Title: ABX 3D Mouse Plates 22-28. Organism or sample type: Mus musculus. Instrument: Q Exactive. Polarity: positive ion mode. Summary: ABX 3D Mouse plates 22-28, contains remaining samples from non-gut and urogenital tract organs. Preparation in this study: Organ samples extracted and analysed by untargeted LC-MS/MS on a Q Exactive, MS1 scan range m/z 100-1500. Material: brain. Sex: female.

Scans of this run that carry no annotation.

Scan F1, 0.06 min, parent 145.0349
55.935:1 60.987:1 62.929:1 72.937:1 84.960:12 90.947:2 97.007:7 104.008:2 118.967:1 121.966:15 122.019:100 126.955:1 140.030:1 145.035:2

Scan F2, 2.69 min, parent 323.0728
51.103:5 52.461:4 53.736:5 60.689:5 76.446:5 106.775:6 134.793:5 198.567:6 309.056:45 323.073:100

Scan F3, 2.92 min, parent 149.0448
71.040:12 73.047:12 89.940:26 93.069:14 107.950:69 116.966:51 117.852:14 121.028:56 122.019:20 125.961:29 130.028:22 130.966:86 143.102:12 149.044:100

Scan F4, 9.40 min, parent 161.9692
161.070:7 161.082:8 162.066:10 162.102:100

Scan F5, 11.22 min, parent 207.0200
51.035:2 58.066:3 115.964:100 116.972:3 133.975:28 156.990:3 165.113:4 165.990:7 184.001:11

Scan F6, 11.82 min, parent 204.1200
71.940:3 72.937:6 112.967:23 113.964:100 122.071:6 130.977:5 131.974:36 146.071:2 154.990:10 162.103:1 163.098:4 187.098:5

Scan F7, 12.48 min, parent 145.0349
55.935:7 60.987:1 62.929:15 68.963:1 72.937:4 78.997:1 84.960:11 90.948:5 97.008:6 103.860:1 103.955:13 104.008:2 108.958:1 116.951:1 117.062:1 118.968:10 120.914:1 121.966:83 122.019:100 126.955:9
